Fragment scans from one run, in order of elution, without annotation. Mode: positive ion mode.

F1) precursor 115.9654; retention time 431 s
mz 99.5134 intensity 18
mz 102.9463 intensity 12
mz 115.9639 intensity 100

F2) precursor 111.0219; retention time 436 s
mz 89.0028 intensity 74
mz 90.0101 intensity 63
mz 97.0117 intensity 100
mz 107.0206 intensity 71

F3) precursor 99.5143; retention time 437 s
mz 88.0032 intensity 37
mz 89.0041 intensity 39
mz 97.0111 intensity 100
mz 98.0125 intensity 52

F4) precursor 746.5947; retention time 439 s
mz 156.9902 intensity 9
mz 184.0465 intensity 13
mz 184.0743 intensity 100
mz 185.0699 intensity 21
mz 239.0128 intensity 8
mz 247.9303 intensity 9
mz 324.1682 intensity 8
mz 340.2888 intensity 6
mz 363.9452 intensity 7
mz 364.3567 intensity 7
mz 366.0245 intensity 8
mz 374.0936 intensity 10
mz 385.2679 intensity 4
mz 414.7593 intensity 9
mz 431.3429 intensity 8
mz 434.1721 intensity 6
mz 467.4150 intensity 5
mz 482.3397 intensity 8
mz 483.3475 intensity 6
mz 492.3416 intensity 3
mz 603.5516 intensity 6
mz 605.5593 intensity 8
mz 606.1334 intensity 3
mz 627.4226 intensity 11
mz 643.6755 intensity 5
mz 654.5464 intensity 7
mz 674.6475 intensity 6
mz 676.6600 intensity 5
mz 684.7529 intensity 5
mz 686.2584 intensity 3
mz 705.0400 intensity 4
mz 708.4398 intensity 5
mz 723.9913 intensity 6
mz 744.3838 intensity 9
mz 744.5847 intensity 29
mz 746.6053 intensity 37

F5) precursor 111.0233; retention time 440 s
mz 78.9979 intensity 78
mz 88.0010 intensity 70
mz 98.0144 intensity 100
mz 100.0110 intensity 56
mz 101.9505 intensity 35
mz 102.9587 intensity 21
mz 109.0179 intensity 55

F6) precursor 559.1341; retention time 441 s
mz 118.9618 intensity 10
mz 150.0441 intensity 13
mz 184.0738 intensity 15
mz 209.0313 intensity 11
mz 223.0604 intensity 24
mz 224.0688 intensity 9
mz 225.0392 intensity 10
mz 225.0863 intensity 16
mz 232.8152 intensity 8
mz 249.0007 intensity 13
mz 270.0042 intensity 19
mz 283.0372 intensity 7
mz 285.0202 intensity 10
mz 287.0045 intensity 15
mz 299.0649 intensity 7
mz 312.0224 intensity 13
mz 319.9554 intensity 6
mz 341.0327 intensity 17
mz 355.0626 intensity 5
mz 357.0242 intensity 13
mz 361.0202 intensity 11
mz 372.0941 intensity 13
mz 373.1040 intensity 16
mz 395.8386 intensity 9
mz 427.8073 intensity 19
mz 461.0928 intensity 13
mz 477.0106 intensity 16
mz 494.0128 intensity 14
mz 495.8319 intensity 8
mz 496.3637 intensity 8
mz 501.8511 intensity 9
mz 506.3492 intensity 9
mz 521.1862 intensity 10
mz 523.8079 intensity 8
mz 557.4850 intensity 11
mz 559.1268 intensity 100

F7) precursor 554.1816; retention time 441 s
mz 187.0103 intensity 17
mz 191.9776 intensity 14
mz 207.0432 intensity 19
mz 208.0367 intensity 13
mz 209.0099 intensity 14
mz 209.8676 intensity 21
mz 223.0639 intensity 40
mz 225.0447 intensity 36
mz 226.0498 intensity 20
mz 227.0498 intensity 14
mz 248.9934 intensity 14
mz 265.0324 intensity 14
mz 267.0226 intensity 20
mz 267.9986 intensity 18
mz 285.0094 intensity 14
mz 285.0297 intensity 19
mz 286.0098 intensity 26
mz 297.0792 intensity 17
mz 299.0600 intensity 30
mz 344.1517 intensity 17
mz 355.0636 intensity 50
mz 356.0622 intensity 31
mz 357.0642 intensity 24
mz 358.0603 intensity 18
mz 371.1013 intensity 100
mz 372.0967 intensity 35
mz 373.0912 intensity 28
mz 374.0990 intensity 20
mz 445.1291 intensity 17
mz 466.2542 intensity 19
mz 468.6543 intensity 30
mz 497.8349 intensity 16
mz 498.2206 intensity 14
mz 500.7043 intensity 18
mz 504.3380 intensity 15
mz 538.4952 intensity 13

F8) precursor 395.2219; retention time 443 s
mz 107.1080 intensity 16
mz 151.0766 intensity 16
mz 158.0091 intensity 17
mz 169.0390 intensity 16
mz 173.0136 intensity 36
mz 174.9903 intensity 55
mz 176.9998 intensity 18
mz 179.0066 intensity 17
mz 183.0811 intensity 20
mz 184.0739 intensity 41
mz 184.0904 intensity 22
mz 185.0623 intensity 17
mz 186.0836 intensity 19
mz 199.0284 intensity 19
mz 201.0182 intensity 16
mz 205.0285 intensity 16
mz 229.0736 intensity 19
mz 236.2485 intensity 16
mz 255.0807 intensity 18
mz 262.2609 intensity 26
mz 313.1568 intensity 23
mz 315.1345 intensity 19
mz 319.1555 intensity 17
mz 331.1765 intensity 89
mz 333.1776 intensity 18
mz 349.1865 intensity 100
mz 350.3088 intensity 16
mz 351.1850 intensity 18
mz 354.2064 intensity 23
mz 365.1970 intensity 20
mz 367.1927 intensity 32
mz 368.2123 intensity 24
mz 369.1827 intensity 27
mz 372.1628 intensity 19
mz 372.2010 intensity 84
mz 374.1860 intensity 30

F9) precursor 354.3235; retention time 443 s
mz 101.0483 intensity 17
mz 115.0573 intensity 11
mz 125.0033 intensity 13
mz 129.0680 intensity 10
mz 133.1054 intensity 16
mz 143.0922 intensity 12
mz 155.0706 intensity 19
mz 160.9954 intensity 14
mz 174.1309 intensity 7
mz 181.0987 intensity 8
mz 184.0714 intensity 25
mz 186.0754 intensity 10
mz 230.9593 intensity 11
mz 239.2211 intensity 18
mz 266.2256 intensity 9
mz 295.2771 intensity 10
mz 299.2634 intensity 16
mz 307.8135 intensity 5
mz 313.2951 intensity 30
mz 321.2851 intensity 14
mz 331.2185 intensity 20
mz 331.3006 intensity 100
mz 332.0320 intensity 5
mz 332.3038 intensity 26
mz 333.8260 intensity 13
mz 350.3098 intensity 9
mz 352.2212 intensity 11
mz 354.3207 intensity 36

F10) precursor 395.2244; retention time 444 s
mz 98.9878 intensity 14
mz 109.0991 intensity 14
mz 116.9644 intensity 12
mz 143.0021 intensity 11
mz 155.0053 intensity 10
mz 159.0008 intensity 15
mz 165.1171 intensity 15
mz 167.0338 intensity 11
mz 168.0533 intensity 18
mz 184.0723 intensity 47
mz 186.9878 intensity 20
mz 187.0230 intensity 19
mz 189.0085 intensity 11
mz 213.0417 intensity 11
mz 217.0372 intensity 18
mz 233.8955 intensity 17
mz 255.0901 intensity 15
mz 271.1273 intensity 13
mz 293.1300 intensity 11
mz 313.1664 intensity 10
mz 331.1776 intensity 100
mz 349.1873 intensity 93
mz 350.1874 intensity 18
mz 351.1775 intensity 10
mz 353.1838 intensity 12
mz 354.9248 intensity 10
mz 355.0530 intensity 15
mz 367.1957 intensity 22
mz 368.2015 intensity 12
mz 372.2027 intensity 34
mz 373.2043 intensity 16
mz 374.2069 intensity 18
mz 384.3177 intensity 13
mz 390.2003 intensity 14
mz 393.2998 intensity 11
mz 395.2283 intensity 16

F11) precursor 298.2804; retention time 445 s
mz 97.0997 intensity 10
mz 123.1199 intensity 14
mz 154.1282 intensity 23
mz 165.1629 intensity 21
mz 192.8731 intensity 15
mz 201.1846 intensity 11
mz 212.9673 intensity 14
mz 216.1483 intensity 18
mz 233.9078 intensity 9
mz 239.2349 intensity 43
mz 240.2516 intensity 16
mz 247.9981 intensity 11
mz 257.2454 intensity 100
mz 257.8824 intensity 13
mz 272.9714 intensity 12
mz 275.2643 intensity 18

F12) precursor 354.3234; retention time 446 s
mz 97.0435 intensity 19
mz 99.0654 intensity 11
mz 115.9643 intensity 11
mz 117.0756 intensity 22
mz 129.0725 intensity 15
mz 161.1029 intensity 15
mz 184.0742 intensity 22
mz 275.8608 intensity 8
mz 313.2991 intensity 24
mz 313.8632 intensity 12
mz 314.2868 intensity 13
mz 330.1728 intensity 9
mz 331.1569 intensity 12
mz 331.3005 intensity 100
mz 331.3425 intensity 9
mz 332.2567 intensity 9
mz 332.3056 intensity 44
mz 333.3084 intensity 12
mz 349.3116 intensity 17

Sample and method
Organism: Homo sapiens
Instrument: maXis
Preparation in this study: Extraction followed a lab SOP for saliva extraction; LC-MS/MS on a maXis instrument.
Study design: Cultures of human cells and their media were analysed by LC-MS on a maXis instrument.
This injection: method: maXis; material: cell culture
Data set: Human cell cultures
